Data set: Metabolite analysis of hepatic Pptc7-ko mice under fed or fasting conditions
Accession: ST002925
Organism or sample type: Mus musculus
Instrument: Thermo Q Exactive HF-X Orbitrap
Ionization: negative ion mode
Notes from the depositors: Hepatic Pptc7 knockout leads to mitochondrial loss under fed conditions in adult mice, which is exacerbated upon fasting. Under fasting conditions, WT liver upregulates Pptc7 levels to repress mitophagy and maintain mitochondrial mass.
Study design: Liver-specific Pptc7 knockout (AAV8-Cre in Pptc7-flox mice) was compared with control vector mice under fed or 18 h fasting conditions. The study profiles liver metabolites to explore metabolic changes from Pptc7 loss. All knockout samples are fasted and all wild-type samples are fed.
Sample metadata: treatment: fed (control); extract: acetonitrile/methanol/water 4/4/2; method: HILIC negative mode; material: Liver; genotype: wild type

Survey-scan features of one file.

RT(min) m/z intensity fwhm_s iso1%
0.51 413.198 2.8e6 3 -
0.51 374.939 2.6e6 5 -
0.51 210.077 2.5e6 2 -
0.51 339.181 2.1e6 3 -
0.51 198.077 2.0e6 3 -
0.51 268.065 1.8e6 3 -
0.51 79.956 1.2e6 4 -
0.52 430.263 3.0e6 3 -
0.52 384.222 2.8e6 3 -
0.52 135.989 2.8e6 4 -
0.52 458.237 2.6e6 2 -
0.52 428.247 2.4e6 3 -
0.52 129.055 2.2e6 3 -
0.52 104.017 1.8e6 4 -
0.52 247.010 1.5e6 3 -
0.52 128.034 8.7e5 32 -
0.53 267.233 4.6e6 2 -
0.53 630.485 4.3e6 3 -
0.53 365.267 4.0e6 2 -
0.53 243.960 2.9e6 2 -
0.53 328.159 2.8e6 2 -
0.53 491.196 2.5e6 3 -
0.53 317.212 2.2e6 3 -
0.53 119.994 1.8e6 2 -
0.54 337.236 4.7e6 3 -
0.54 315.196 4.0e6 3 -
0.54 513.289 4.0e6 4 37
0.54 274.275 3.9e6 3 -
0.54 277.976 2.3e6 2 -
0.54 332.190 2.2e6 2 -
0.54 342.174 1.8e6 3 -
0.54 203.001 1.6e6 5 -
0.54 319.228 1.5e6 4 -
0.54 198.973 1.5e6 4 -
0.54 226.181 9.7e5 5 -
0.55 112.692 3.5e6 2 -
0.55 394.169 2.7e6 3 -
0.55 363.018 2.6e6 2 -
0.55 557.457 2.0e6 2 -
0.55 559.471 1.8e6 2 -
0.55 274.284 1.7e6 3 -
0.55 345.243 1.6e6 3 -
0.55 416.284 1.0e6 3 -
0.55 243.044 8.0e5 3 -
0.56 269.212 4.3e6 3 -
0.56 299.259 4.3e6 3 -
0.56 295.228 3.3e6 3 -
0.56 335.023 2.9e6 2 -
0.56 112.627 2.8e6 4 -
0.56 98.948 2.7e6 3 -
0.56 152.977 2.5e6 2 -
0.56 215.038 2.5e6 2 -
0.56 112.432 2.1e6 2 -
0.56 112.373 1.9e6 2 -
0.56 290.143 1.7e6 2 -
0.56 335.222 7.8e5 5 -
0.57 271.228 4.2e6 3 -
0.57 337.038 2.6e6 4 -
0.57 286.202 1.3e6 2 -
0.58 253.181 3.2e6 2 -
0.58 257.176 2.3e6 2 -
0.58 253.144 2.1e6 2 -
0.58 239.165 1.5e6 2 -
0.58 185.118 1.4e6 2 -
0.58 101.060 1.0e6 2 -
0.58 213.149 7.5e5 2 -
0.59 411.127 2.7e6 3 -
0.59 226.144 1.5e6 3 -
0.59 599.319 1.2e6 6 -
0.59 594.272 1.2e6 2 -
0.59 467.226 9.8e5 2 -
0.59 201.025 8.4e5 4 -
0.59 326.140 5.7e5 3 -
0.59 343.140 4.8e5 6 -
0.60 392.186 1.3e6 2 -
0.60 283.118 1.2e6 5 -
0.60 411.193 8.1e5 5 -
0.60 125.899 6.0e5 8 -
0.60 568.267 5.2e5 3 -
0.61 123.901 1.8e6 13 -
0.61 217.002 1.4e6 5 -
0.61 235.973 8.5e5 5 -
0.62 156.990 4.6e6 6 -
0.62 488.238 3.7e6 4 28
0.62 124.001 3.3e6 5 -
0.62 73.028 1.6e6 6 -
0.62 101.001 1.4e6 11 -
0.62 127.000 9.4e5 4 -
0.62 286.951 8.7e5 3 -
0.62 201.918 6.3e5 3 -
0.62 102.019 6.1e5 5 -
0.62 166.993 5.4e5 5 -
0.63 89.023 4.7e6 3 -
0.63 223.019 3.9e6 5 -
0.63 599.262 1.8e6 6 39
0.63 146.907 8.2e5 4 -
0.63 116.971 6.5e5 16 -
0.63 848.542 6.0e5 4 -
0.63 108.995 5.2e5 6 -
0.63 330.963 5.2e5 7 -
0.64 112.908 1.6e6 2 -
0.64 305.023 1.5e6 4 -
0.64 337.236 1.5e6 4 -
0.64 103.976 6.4e5 8 -
0.65 766.539 4.4e6 7 52
0.65 169.017 3.3e6 6 -
0.65 109.028 2.9e6 3 -
0.65 835.532 2.2e6 3 -
0.65 714.508 1.8e6 6 38
0.65 678.291 1.6e6 3 29
0.65 333.111 1.5e6 5 21
0.65 747.518 1.1e6 5 -
0.65 360.130 1.1e6 5 -
0.65 84.950 9.8e5 3 -
0.65 186.973 8.1e5 5 -
0.65 612.261 8.0e5 5 48
0.65 351.220 7.6e5 14 -
0.65 230.996 5.1e5 3 -
0.65 243.960 4.8e5 4 -
0.66 100.933 4.5e6 10 -
0.66 739.512 2.0e6 5 61
0.66 235.953 1.7e6 10 -
0.66 742.539 1.1e6 4 39
0.66 530.279 1.0e6 4 -
0.66 791.543 1.0e6 5 -
0.66 737.496 7.5e5 3 -
0.66 500.296 7.5e5 3 -
0.66 571.289 7.4e5 5 -
0.66 276.943 7.3e5 3 -
0.66 909.549 6.7e5 3 -
0.66 647.344 6.7e5 11 48
0.66 514.078 6.5e5 4 -
0.66 832.511 6.0e5 4 -
0.66 336.964 5.9e5 31 -
0.66 845.515 5.4e5 4 73
0.66 387.026 4.8e5 4 -
0.66 236.132 4.8e5 14 -
0.66 246.940 8.1e5 7 -
0.66 138.952 6.4e5 4 -
0.67 130.943 4.1e6 10 -
0.67 82.953 3.5e6 5 -
0.67 112.921 1.5e6 4 -
0.67 84.950 1.3e6 2 -
0.67 115.920 9.3e5 9 -
0.68 358.962 2.0e6 4 -
0.68 275.143 9.4e5 4 -
0.68 112.692 7.7e5 3 -
0.68 273.691 7.6e5 2 -
0.68 355.988 7.3e5 5 -
0.68 113.279 7.2e5 6 -
0.69 134.894 1.0e6 6 -
0.69 248.132 9.5e5 5 -
0.69 363.018 6.3e5 4 -
0.69 101.933 5.6e5 10 -
0.70 172.940 1.5e6 5 -
0.70 335.023 1.2e6 4 21
0.70 113.280 6.9e5 6 -
0.70 210.962 5.8e5 8 -
0.71 227.982 1.6e6 4 -
0.71 239.126 6.1e5 3 -
0.71 131.943 5.6e5 9 -
0.72 333.007 2.9e6 4 20
0.72 135.970 2.7e6 33 -
0.72 88.039 1.4e6 6 -
0.72 294.138 6.5e5 3 -
0.72 627.499 6.3e5 3 -
0.72 215.038 5.1e5 5 -
0.73 103.920 1.4e6 3 -
0.73 143.107 9.1e5 3 -
0.73 406.021 9.0e5 4 -
0.73 483.312 6.1e5 3 -
0.73 343.025 5.6e5 4 -
0.74 337.039 4.5e6 5 17
0.74 113.061 4.3e6 6 -
0.74 202.017 3.3e6 4 -
0.74 105.919 2.9e6 3 -
0.74 204.981 2.5e6 3 -
0.74 202.054 1.5e6 4 -
0.74 173.986 1.3e6 4 -
0.74 321.412 7.1e5 2 -
0.74 485.283 6.6e5 13 -
0.74 372.185 6.5e5 4 -
0.74 492.279 6.5e5 4 -
0.74 513.528 6.4e5 2 -
0.74 162.902 5.2e5 3 -
0.74 107.919 4.8e5 2 -
0.74 228.000 1.5e6 4 -
0.74 239.165 6.2e5 5 -
0.75 273.967 1.0e6 4 -
0.75 269.212 9.4e5 9 20
0.75 129.091 5.5e5 5 -
0.75 494.828 4.8e5 16 -
0.76 158.952 1.7e6 5 -
0.76 252.037 1.5e6 4 -
0.76 160.949 5.8e5 4 -
0.76 234.929 4.9e5 12 -
0.77 182.045 2.0e6 6 -
0.77 96.008 1.1e6 6 -
0.77 158.941 9.8e5 3 -
0.77 438.177 6.4e5 4 -
0.77 192.981 5.3e5 8 -
0.78 499.308 2.9e6 4 33
0.78 257.990 1.6e6 8 -
0.78 411.158 8.3e5 3 -
0.78 115.075 8.2e5 6 -
0.78 333.207 7.9e5 6 -
0.78 365.960 7.3e5 4 -
0.78 302.143 6.0e5 4 -
0.78 309.171 5.2e5 6 -
0.79 292.946 3.9e6 17 -
0.79 233.924 3.8e6 15 -
0.79 236.105 1.4e6 4 -
0.79 221.154 1.1e6 4 -
0.79 471.115 9.8e5 4 -
0.79 494.295 5.4e5 5 -
0.79 130.956 5.3e5 16 -
0.79 268.014 5.0e5 4 -
0.80 247.028 1.8e6 3 -
0.80 208.934 1.2e6 10 -
0.80 127.014 1.2e6 3 -
0.80 188.038 8.9e5 4 -
0.80 262.112 7.6e5 5 -
0.80 101.023 7.6e5 6 -
0.80 315.927 7.5e5 52 -
0.80 287.994 6.2e5 11 -
0.80 185.118 5.0e5 7 -
0.81 154.947 3.8e6 14 -
0.81 232.979 3.3e6 41 -
0.81 84.950 2.9e6 22 -
0.81 370.869 1.7e6 13 25
0.81 174.954 1.7e6 12 -
0.81 260.096 8.5e5 4 -
0.81 185.027 8.1e5 3 -
0.81 332.884 7.6e5 17 -
0.81 210.931 5.9e5 6 -
0.81 375.894 5.0e5 57 -
0.81 265.148 4.9e5 15 -
0.82 254.961 2.9e6 40 -
0.82 248.939 2.6e6 3 -
0.82 173.957 2.2e6 41 16
0.82 293.891 1.4e6 15 -
0.82 414.887 1.0e6 56 24
0.82 474.853 9.2e5 56 29
0.82 396.931 8.6e5 16 -
0.82 254.906 5.9e5 40 -
0.82 476.247 5.6e5 4 34
0.82 329.154 5.2e5 3 -
0.82 250.935 5.0e5 3 -
0.82 207.012 4.8e5 6 -
0.83 314.928 4.6e6 56 -
0.83 270.207 2.2e6 4 20
0.83 336.909 9.9e5 39 -
0.83 482.295 7.7e5 5 -
0.83 487.343 7.6e5 4 -
0.83 473.327 6.8e5 16 44
0.85 248.005 3.4e6 3 -
0.85 203.997 1.4e6 5 -
0.85 83.024 5.4e5 15 -
0.85 253.144 5.3e5 12 -
0.85 209.154 4.8e5 12 -
0.86 349.002 4.0e6 4 16
0.86 137.024 3.1e6 8 10
0.86 253.017 2.9e6 3 -
0.88 142.952 3.7e6 3 -
0.88 138.940 2.6e6 3 -
0.88 157.900 1.6e6 3 -
0.88 180.878 1.3e6 7 -
0.88 193.950 7.8e5 5 -
0.88 139.978 7.0e5 3 -
0.89 178.880 3.1e6 7 -
0.89 364.086 1.3e6 4 -
0.90 90.001 2.3e6 6 -
0.90 311.061 2.0e6 3 -
0.90 186.051 1.2e6 3 -
0.90 353.161 8.9e5 2 -
0.90 340.118 5.9e5 2 -
0.91 279.995 2.8e6 4 -
0.91 349.983 2.3e6 7 13
0.91 333.185 1.9e6 9 -
0.91 314.035 1.6e6 3 -
0.91 393.065 1.1e6 5 17
0.91 206.996 8.2e5 6 -
0.91 154.025 5.8e5 3 -
0.91 95.024 6.8e5 4 -
0.92 148.906 2.8e6 31 -
0.92 341.160 8.3e5 5 -
0.92 119.946 6.1e5 36 -
0.92 249.007 4.9e5 5 -
0.94 351.018 8.5e5 6 -
0.94 327.154 7.2e5 14 -
0.94 140.908 5.7e5 5 -
0.94 392.186 7.0e5 6 -
0.94 231.943 6.1e5 4 -
0.95 244.897 1.5e6 3 -
0.95 125.035 6.5e5 4 -
0.96 163.060 4.0e6 4 6
0.96 333.111 3.5e6 4 16
0.96 340.140 2.0e6 3 15
0.96 236.004 1.2e6 3 -
0.96 134.894 4.8e5 6 -
0.97 308.011 1.6e6 3 -
0.97 233.012 8.4e5 5 -
0.97 126.952 6.0e5 4 -
0.98 213.043 1.4e6 5 -
0.99 96.959 2.8e6 8 -
1.00 257.176 8.3e5 14 -
1.00 284.026 5.6e5 3 -
1.01 471.311 1.1e6 5 33
1.01 156.963 9.3e5 10 -
1.01 142.957 5.4e5 8 -
1.02 283.118 2.7e6 5 17
1.02 531.300 1.2e6 8 36
1.02 343.139 8.1e5 8 -
1.02 143.070 6.7e5 20 -
1.02 405.265 6.6e5 18 32
1.02 786.507 5.3e5 16 -
1.03 217.017 2.4e6 5 10
1.03 455.138 1.4e6 5 23
1.03 241.012 6.0e5 4 -
1.03 205.035 3.8e6 16 8
1.03 135.044 3.1e6 16 9
1.03 228.160 2.5e6 6 12
1.03 264.158 1.7e6 15 15
1.03 149.060 1.2e6 12 -
1.03 411.193 9.4e5 19 -
1.03 236.132 8.9e5 5 -
1.03 243.102 8.2e5 11 -
1.03 209.066 7.1e5 8 -
1.03 346.180 7.0e5 4 -
1.03 416.141 6.8e5 9 -
1.03 489.322 6.6e5 10 38
1.03 381.101 4.8e5 4 -
1.04 232.961 2.7e6 5 -
1.04 324.179 2.2e6 15 -
1.04 268.031 1.7e6 12 -
1.04 155.873 8.1e5 21 -
1.04 114.019 7.3e5 5 -
1.04 145.050 6.8e5 11 -
1.04 356.153 6.8e5 8 -
1.04 137.035 5.9e5 6 -
1.04 129.030 5.9e5 4 -
1.04 151.050 5.0e5 5 -
1.05 87.008 1.3e6 13 -
1.06 244.028 2.1e6 5 9
1.07 510.253 2.3e6 9 -
1.07 233.012 1.3e6 4 -
1.07 401.240 1.3e6 3 19
1.08 189.033 1.7e6 10 -
1.08 356.103 7.8e5 5 -
1.08 244.897 5.4e5 4 -
1.09 288.022 9.0e5 11 -
1.09 251.015 7.7e5 6 -
1.09 305.172 7.7e5 15 -
1.09 245.016 6.2e5 9 -
1.10 494.258 1.4e6 9 29
1.10 243.044 9.7e5 11 -
1.11 745.503 2.2e6 5 55
1.11 153.981 2.2e6 6 -
1.11 204.981 1.7e6 6 -
1.11 760.493 1.4e6 15 -
1.11 773.534 1.1e6 6 45
1.11 856.511 6.4e5 16 -
1.11 511.256 6.4e5 9 -
1.11 808.510 5.2e5 19 -
1.11 503.268 5.2e5 34 -
1.11 430.835 5.1e5 34 -
1.11 832.512 4.9e5 12 -
1.11 191.049 4.8e5 10 -
1.12 747.518 2.8e6 5 41
1.12 73.028 1.0e6 34 -
1.13 132.867 1.4e6 15 -
1.14 116.928 4.5e6 36 -
1.14 241.083 4.2e6 7 13
1.14 304.078 2.9e6 8 14
1.14 115.003 1.8e6 3 -
1.14 315.174 7.6e5 22 -
1.14 186.113 6.7e5 12 -
1.15 738.508 3.7e6 34 48
1.15 788.524 3.5e6 20 44
1.15 834.529 3.1e6 22 48
1.15 790.539 2.1e6 23 48
1.15 810.530 1.8e6 21 48
1.15 806.498 1.7e6 19 -
1.15 407.280 1.3e6 23 -
1.15 301.104 1.3e6 7 -
1.15 736.493 1.3e6 22 44
1.15 208.934 1.2e6 27 -
1.15 134.864 9.6e5 16 -
1.15 197.031 8.7e5 28 -
1.15 761.496 8.1e5 15 -
1.15 782.498 6.4e5 20 47
1.15 103.039 5.8e5 56 -
1.15 166.050 5.5e5 12 -
1.15 261.007 5.1e5 6 -
1.16 171.011 8.9e5 9 -
1.17 277.059 6.7e5 6 -
1.18 248.079 2.6e6 7 12
1.18 99.008 2.1e6 18 -
1.18 131.070 1.8e6 29 -
1.18 308.100 1.7e6 9 13
